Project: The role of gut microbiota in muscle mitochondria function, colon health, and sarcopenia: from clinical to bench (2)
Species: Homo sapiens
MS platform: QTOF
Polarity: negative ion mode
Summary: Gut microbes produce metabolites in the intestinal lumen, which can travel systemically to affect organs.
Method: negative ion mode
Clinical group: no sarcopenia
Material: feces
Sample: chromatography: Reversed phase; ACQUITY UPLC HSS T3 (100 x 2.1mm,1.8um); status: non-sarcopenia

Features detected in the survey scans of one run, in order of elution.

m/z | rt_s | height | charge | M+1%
409.149 | 158 | 6.9e2 | - | -
141.017 | 158 | 5.5e2 | - | -
241.071 | 158 | 6.5e2 | - | -
403.171 | 158 | 5.8e2 | - | -
716.284 | 158 | 5.1e2 | - | -
195.933 | 158 | 4.4e2 | - | -
222.830 | 159 | 8.0e2 | - | -
184.884 | 159 | 4.7e2 | - | -
193.816 | 160 | 4.5e2 | - | -
267.091 | 160 | 4.1e2 | - | -
162.056 | 160 | 7.8e2 | - | -
255.124 | 160 | 3.6e2 | - | -
227.103 | 161 | 1.2e3 | - | -
203.886 | 161 | 4.7e2 | - | -
307.984 | 161 | 4.5e2 | - | -
180.831 | 161 | 3.2e2 | - | -
206.046 | 161 | 9.1e2 | - | -
325.006 | 161 | 5.2e2 | - | -
130.944 | 161 | 4.4e2 | - | -
199.062 | 161 | 4.3e2 | - | -
458.261 | 162 | 1.1e3 | - | -
471.118 | 162 | 1.1e3 | - | -
145.862 | 162 | 4.6e2 | - | -
166.866 | 162 | 3.3e2 | - | -
412.081 | 162 | 1.2e3 | - | -
293.150 | 162 | 7.6e2 | - | -
259.072 | 163 | 8.3e2 | - | -
712.361 | 163 | 8.9e2 | 1 | 35
306.081 | 163 | 5.9e2 | - | -
215.083 | 163 | 5.2e2 | - | -
289.165 | 163 | 4.9e2 | - | -
336.072 | 163 | 4.3e2 | - | -
124.891 | 163 | 4.1e2 | - | -
198.907 | 163 | 3.5e2 | - | -
343.198 | 164 | 4.1e2 | - | -
243.898 | 164 | 5.0e2 | - | -
316.187 | 165 | 9.5e2 | - | -
203.833 | 165 | 3.8e2 | - | -
507.116 | 165 | 6.6e2 | - | -
185.082 | 165 | 3.3e2 | - | -
164.108 | 166 | 7.5e2 | - | -
266.103 | 166 | 3.3e2 | - | -
286.176 | 166 | 2.9e2 | - | -
243.172 | 166 | 1.2e3 | - | -
219.978 | 167 | 1.1e3 | - | -
187.098 | 167 | 4.0e2 | - | -
115.040 | 167 | 3.8e2 | - | -
285.947 | 167 | 8.8e2 | - | -
287.943 | 167 | 4.8e2 | - | -
981.016 | 167 | 4.3e2 | - | -
157.863 | 168 | 2.8e2 | - | -
395.132 | 168 | 4.6e2 | - | -
197.903 | 168 | 4.0e2 | - | -
181.839 | 168 | 3.6e2 | - | -
433.113 | 169 | 1.2e3 | 1 | 24
343.198 | 169 | 5.8e2 | - | -
201.835 | 169 | 5.4e2 | - | -
273.088 | 169 | 3.9e2 | - | -
193.816 | 169 | 3.6e2 | - | -
983.989 | 169 | 2.9e2 | - | -
209.949 | 169 | 6.4e2 | - | -
165.020 | 169 | 6.4e2 | - | -
361.095 | 169 | 5.4e2 | - | -
261.126 | 169 | 2.7e2 | - | -
311.113 | 170 | 1.0e3 | - | -
220.847 | 170 | 3.9e2 | - | -
259.816 | 170 | 9.4e2 | - | -
180.067 | 170 | 6.3e2 | - | -
97.960 | 170 | 3.2e2 | - | -
217.855 | 170 | 2.5e2 | - | -
245.093 | 171 | 1.0e3 | - | -
138.056 | 171 | 8.9e2 | - | -
243.897 | 171 | 5.1e2 | - | -
203.832 | 171 | 4.0e2 | - | -
243.123 | 171 | 3.8e2 | - | -
176.837 | 172 | 1.2e3 | - | -
358.197 | 172 | 1.0e3 | - | -
429.049 | 172 | 4.2e2 | - | -
201.802 | 172 | 7.8e2 | - | -
277.002 | 173 | 1.0e3 | - | -
226.036 | 173 | 7.6e2 | - | -
305.912 | 173 | 4.1e2 | - | -
119.947 | 173 | 2.8e2 | - | -
222.077 | 173 | 4.4e2 | - | -
345.984 | 173 | 3.6e2 | - | -
274.166 | 174 | 9.4e2 | - | -
225.076 | 174 | 6.4e2 | - | -
145.862 | 174 | 3.3e2 | - | -
356.125 | 175 | 1.1e3 | - | -
215.083 | 176 | 1.1e3 | - | -
289.164 | 176 | 5.8e2 | - | -
123.045 | 176 | 4.1e2 | - | -
304.014 | 177 | 6.1e2 | - | -
264.005 | 177 | 5.1e2 | - | -
119.051 | 177 | 4.0e2 | - | -
332.908 | 177 | 3.8e2 | - | -
268.954 | 177 | 2.5e2 | - | -
134.061 | 177 | 1.1e3 | - | -
413.097 | 177 | 9.5e2 | - | -
222.041 | 177 | 7.9e2 | - | -
144.045 | 177 | 7.8e2 | - | -
325.995 | 177 | 7.5e2 | - | -
435.080 | 177 | 6.8e2 | - | -
118.030 | 177 | 6.7e2 | - | -
132.046 | 177 | 6.5e2 | - | -
242.022 | 177 | 5.9e2 | - | -
330.912 | 177 | 5.5e2 | - | -
178.050 | 177 | 5.3e2 | - | -
513.128 | 177 | 4.8e2 | - | -
291.023 | 177 | 4.8e2 | - | -
120.046 | 177 | 4.6e2 | - | -
382.107 | 178 | 5.0e2 | - | -
306.990 | 178 | 4.7e2 | - | -
393.896 | 178 | 4.5e2 | - | -
363.940 | 178 | 3.5e2 | - | -
425.105 | 179 | 1.0e3 | - | -
261.088 | 179 | 9.6e2 | - | -
119.018 | 179 | 6.4e2 | - | -
255.086 | 179 | 6.0e2 | - | -
177.845 | 179 | 4.0e2 | - | -
209.948 | 179 | 3.3e2 | - | -
165.020 | 179 | 3.3e2 | - | -
195.933 | 179 | 3.2e2 | - | -
399.188 | 180 | 5.3e2 | - | -
223.843 | 180 | 4.6e2 | - | -
243.171 | 180 | 7.2e2 | - | -
226.072 | 180 | 3.9e2 | - | -
197.903 | 180 | 3.1e2 | - | -
796.382 | 181 | 5.4e2 | - | -
203.833 | 181 | 3.0e2 | - | -
254.078 | 181 | 9.0e2 | - | -
268.059 | 182 | 1.0e3 | - | -
303.031 | 182 | 7.4e2 | - | -
241.042 | 182 | 6.5e2 | - | -
165.056 | 182 | 4.6e2 | - | -
82.071 | 182 | 4.4e2 | - | -
166.833 | 182 | 2.9e2 | - | -
304.904 | 182 | 2.8e2 | - | -
113.989 | 182 | 2.7e2 | - | -
158.847 | 182 | 6.8e2 | - | -
345.885 | 183 | 1.1e3 | - | -
344.182 | 183 | 8.6e2 | - | -
224.941 | 183 | 7.2e2 | - | -
369.028 | 183 | 5.5e2 | - | -
331.929 | 183 | 3.9e2 | - | -
486.255 | 183 | 5.7e2 | - | -
449.980 | 183 | 5.6e2 | - | -
270.946 | 183 | 3.7e2 | - | -
300.999 | 184 | 1.2e3 | - | -
109.066 | 184 | 1.2e3 | - | -
506.014 | 184 | 8.2e2 | - | -
106.043 | 184 | 7.1e2 | - | -
581.095 | 184 | 7.0e2 | - | -
108.022 | 184 | 6.5e2 | - | -
219.025 | 184 | 6.3e2 | - | -
401.057 | 184 | 6.1e2 | - | -
583.112 | 184 | 6.0e2 | - | -
359.077 | 184 | 5.7e2 | - | -
596.060 | 184 | 5.5e2 | - | -
464.052 | 184 | 5.0e2 | - | -
316.965 | 184 | 4.3e2 | - | -
323.955 | 184 | 4.3e2 | - | -
462.034 | 184 | 4.2e2 | - | -
215.011 | 184 | 3.4e2 | - | -
220.023 | 184 | 8.4e2 | - | -
451.994 | 184 | 7.8e2 | - | -
499.022 | 184 | 5.7e2 | - | -
226.036 | 184 | 5.1e2 | - | -
243.124 | 184 | 5.1e2 | - | -
219.006 | 184 | 4.5e2 | - | -
225.948 | 184 | 4.1e2 | - | -
354.004 | 184 | 3.9e2 | - | -
95.051 | 184 | 3.9e2 | - | -
88.989 | 184 | 2.8e2 | - | -
411.155 | 185 | 1.1e3 | - | -
266.028 | 185 | 9.2e2 | - | -
281.993 | 185 | 6.7e2 | - | -
342.891 | 185 | 4.5e2 | - | -
279.020 | 185 | 4.2e2 | - | -
259.118 | 185 | 3.4e2 | - | -
239.008 | 185 | 6.8e2 | - | -
97.066 | 185 | 5.1e2 | - | -
332.933 | 185 | 4.9e2 | - | -
254.993 | 185 | 3.2e2 | - | -
955.968 | 185 | 3.1e2 | - | -
289.165 | 186 | 3.8e2 | - | -
341.067 | 186 | 2.9e2 | - | -
315.875 | 187 | 5.4e2 | - | -
223.842 | 187 | 5.3e2 | - | -
185.082 | 187 | 3.1e2 | - | -
175.098 | 188 | 5.3e2 | - | -
376.151 | 188 | 4.8e2 | - | -
317.115 | 188 | 5.4e2 | - | -
383.095 | 189 | 3.8e2 | - | -
357.214 | 189 | 3.5e2 | - | -
291.988 | 189 | 3.0e2 | - | -
438.126 | 190 | 6.9e2 | - | -
356.125 | 190 | 4.4e2 | - | -
97.960 | 190 | 3.4e2 | - | -
983.990 | 190 | 3.1e2 | - | -
210.900 | 190 | 2.5e2 | - | -
411.107 | 190 | 1.1e3 | - | -
375.130 | 190 | 9.3e2 | - | -
198.093 | 190 | 8.8e2 | - | -
255.087 | 190 | 8.6e2 | - | -
413.105 | 190 | 4.2e2 | - | -
307.893 | 190 | 3.0e2 | - | -
393.893 | 190 | 2.9e2 | - | -
250.108 | 191 | 7.8e2 | - | -
516.212 | 191 | 9.9e2 | - | -
316.117 | 191 | 4.4e2 | - | -
330.919 | 191 | 3.2e2 | - | -
718.297 | 192 | 6.3e2 | - | -
596.303 | 192 | 5.6e2 | - | -
165.020 | 192 | 4.3e2 | - | -
419.182 | 192 | 3.9e2 | - | -
195.771 | 192 | 3.6e2 | - | -
220.061 | 192 | 7.2e2 | - | -
446.203 | 192 | 4.0e2 | - | -
363.941 | 192 | 2.9e2 | - | -
347.124 | 193 | 1.0e3 | - | -
220.847 | 193 | 3.2e2 | - | -
655.235 | 194 | 1.2e3 | 1 | 36
236.056 | 194 | 9.5e2 | - | -
176.837 | 194 | 9.1e2 | - | -
206.046 | 194 | 3.1e2 | - | -
231.069 | 194 | 1.1e3 | - | -
187.861 | 194 | 5.6e2 | - | -
237.103 | 194 | 4.7e2 | - | -
250.072 | 195 | 1.1e3 | - | -
178.834 | 195 | 8.2e2 | - | -
166.865 | 195 | 3.3e2 | - | -
345.106 | 195 | 2.6e2 | - | -
353.127 | 195 | 3.6e2 | - | -
97.960 | 195 | 3.0e2 | - | -
357.214 | 196 | 6.5e2 | - | -
223.844 | 196 | 5.8e2 | - | -
241.107 | 196 | 5.5e2 | - | -
327.051 | 196 | 3.0e2 | - | -
217.851 | 196 | 4.0e2 | - | -
256.822 | 196 | 2.5e2 | - | -
203.092 | 197 | 6.6e2 | - | -
243.081 | 197 | 4.9e2 | - | -
215.092 | 197 | 6.4e2 | - | -
444.186 | 197 | 5.0e2 | - | -
243.896 | 197 | 4.7e2 | - | -
184.883 | 197 | 4.3e2 | - | -
330.203 | 197 | 3.8e2 | - | -
514.892 | 197 | 2.4e2 | - | -
201.113 | 198 | 8.7e2 | - | -
1036.992 | 198 | 3.1e2 | - | -
124.891 | 198 | 3.0e2 | - | -
119.948 | 198 | 3.0e2 | - | -
253.108 | 199 | 1.1e3 | - | -
269.102 | 199 | 9.2e2 | - | -
217.108 | 199 | 6.9e2 | - | -
232.975 | 199 | 3.1e2 | - | -
369.028 | 199 | 3.5e2 | - | -
113.989 | 199 | 2.6e2 | - | -
408.001 | 200 | 1.0e3 | - | -
237.149 | 200 | 8.0e2 | - | -
445.974 | 200 | 7.6e2 | - | -
319.113 | 200 | 7.4e2 | - | -
363.181 | 200 | 7.3e2 | - | -
366.116 | 200 | 6.2e2 | - | -
401.088 | 200 | 5.6e2 | - | -
339.097 | 200 | 5.4e2 | - | -
363.142 | 200 | 5.0e2 | - | -
393.154 | 200 | 4.0e2 | - | -
307.085 | 201 | 8.8e2 | - | -
430.207 | 201 | 7.9e2 | - | -
403.188 | 201 | 6.8e2 | - | -
563.138 | 201 | 3.0e2 | - | -
122.894 | 201 | 8.1e2 | - | -
165.020 | 201 | 3.5e2 | - | -
203.129 | 201 | 3.5e2 | - | -
277.155 | 202 | 8.0e2 | - | -
595.165 | 202 | 6.7e2 | - | -
357.213 | 202 | 3.9e2 | - | -
257.129 | 202 | 1.3e3 | - | -
345.108 | 202 | 1.3e3 | - | -
185.875 | 202 | 2.8e2 | - | -
221.045 | 203 | 5.9e2 | - | -
269.094 | 203 | 4.0e2 | - | -
201.889 | 203 | 5.9e2 | - | -
593.150 | 203 | 5.7e2 | - | -
189.858 | 203 | 4.2e2 | - | -
579.206 | 203 | 4.0e2 | - | -
217.851 | 204 | 3.9e2 | - | -
363.941 | 204 | 3.1e2 | - | -
983.990 | 204 | 2.6e2 | - | -
585.323 | 204 | 1.2e3 | 1 | 26
273.007 | 204 | 1.2e3 | - | -
179.841 | 204 | 9.3e2 | - | -
239.095 | 204 | 8.2e2 | - | -
173.082 | 204 | 4.5e2 | - | -
358.197 | 204 | 3.7e2 | - | -
245.895 | 204 | 3.1e2 | - | -
677.137 | 205 | 7.5e2 | - | -
372.213 | 205 | 5.7e2 | - | -
115.040 | 205 | 4.6e2 | - | -
119.037 | 205 | 2.9e2 | - | -
239.059 | 205 | 9.6e2 | - | -
512.307 | 205 | 5.5e2 | - | -
85.066 | 205 | 3.9e2 | - | -
166.833 | 205 | 2.6e2 | - | -
131.071 | 206 | 1.0e3 | - | -
203.886 | 206 | 3.6e2 | - | -
194.956 | 206 | 2.6e2 | - | -
345.099 | 207 | 6.1e2 | - | -
425.053 | 207 | 4.4e2 | - | -
168.887 | 208 | 7.4e2 | - | -
209.084 | 208 | 6.9e2 | - | -
215.092 | 208 | 4.3e2 | - | -
393.893 | 208 | 3.4e2 | - | -
256.821 | 208 | 3.0e2 | - | -
247.118 | 208 | 6.7e2 | - | -
223.844 | 208 | 6.5e2 | - | -
185.082 | 208 | 2.5e2 | - | -
269.914 | 209 | 3.2e2 | - | -
309.101 | 209 | 7.4e2 | - | -
227.129 | 209 | 3.1e2 | - | -
103.920 | 210 | 8.3e2 | - | -
369.886 | 210 | 3.5e2 | - | -
955.968 | 210 | 3.2e2 | - | -
519.123 | 210 | 3.5e2 | - | -
358.114 | 211 | 6.6e2 | - | -
358.198 | 211 | 5.3e2 | - | -
457.956 | 211 | 3.8e2 | - | -
144.045 | 211 | 6.2e2 | - | -
455.960 | 211 | 4.3e2 | - | -
331.095 | 211 | 3.3e2 | - | -
313.071 | 212 | 8.0e2 | - | -
315.088 | 212 | 7.8e2 | - | -
396.122 | 212 | 5.5e2 | - | -
243.122 | 212 | 3.3e2 | - | -
232.059 | 212 | 8.6e2 | - | -
347.113 | 213 | 4.5e2 | - | -
457.164 | 213 | 1.0e3 | - | -
261.089 | 213 | 4.2e2 | - | -
307.115 | 213 | 2.5e2 | - | -
415.186 | 214 | 6.5e2 | - | -
389.948 | 214 | 6.1e2 | - | -
345.063 | 214 | 3.9e2 | - | -
321.145 | 214 | 3.4e2 | - | -
159.066 | 215 | 1.2e3 | - | -
505.133 | 215 | 6.4e2 | - | -
89.007 | 215 | 3.2e2 | - | -
247.155 | 215 | 4.5e2 | - | -
377.123 | 216 | 1.3e3 | - | -
347.149 | 216 | 9.1e2 | - | -
223.097 | 216 | 4.2e2 | - | -
359.123 | 216 | 3.2e2 | - | -
983.992 | 216 | 2.9e2 | - | -
241.108 | 216 | 9.1e2 | - | -
222.831 | 216 | 7.4e2 | - | -
316.118 | 216 | 7.2e2 | - | -
145.862 | 216 | 3.6e2 | - | -
201.025 | 216 | 3.5e2 | - | -
99.082 | 217 | 6.0e2 | - | -
321.905 | 217 | 4.9e2 | - | -
245.895 | 217 | 3.5e2 | - | -
203.887 | 217 | 3.3e2 | - | -
97.960 | 217 | 3.2e2 | - | -
287.925 | 217 | 6.7e2 | - | -
271.948 | 217 | 4.4e2 | - | -
217.108 | 218 | 8.7e2 | - | -
285.929 | 218 | 8.0e2 | - | -
203.129 | 218 | 6.0e2 | - | -
121.029 | 218 | 1.1e3 | - | -
358.197 | 218 | 4.9e2 | - | -
301.074 | 219 | 4.2e2 | - | -
122.037 | 219 | 4.1e2 | - | -
598.355 | 219 | 8.6e2 | - | -
321.145 | 220 | 1.0e3 | - | -
409.059 | 220 | 6.3e2 | - | -
323.043 | 220 | 5.0e2 | - | -
357.123 | 220 | 4.8e2 | - | -
455.982 | 220 | 4.6e2 | - | -
349.940 | 220 | 4.0e2 | - | -
285.004 | 220 | 3.3e2 | - | -
375.110 | 220 | 3.1e2 | - | -
367.095 | 220 | 7.8e2 | - | -
329.891 | 220 | 7.2e2 | - | -
457.995 | 220 | 6.6e2 | - | -
422.021 | 220 | 6.5e2 | - | -
210.041 | 220 | 6.2e2 | - | -
493.970 | 220 | 6.1e2 | - | -
247.058 | 220 | 5.1e2 | - | -
495.969 | 220 | 4.4e2 | - | -
323.901 | 220 | 4.2e2 | - | -
459.994 | 220 | 4.0e2 | - | -
491.958 | 220 | 3.7e2 | - | -
339.071 | 220 | 3.3e2 | - | -
385.908 | 220 | 3.3e2 | - | -
384.140 | 220 | 3.2e2 | - | -
309.061 | 221 | 1.1e3 | - | -
193.051 | 221 | 7.4e2 | - | -
354.046 | 221 | 6.3e2 | - | -
392.098 | 221 | 5.8e2 | - | -
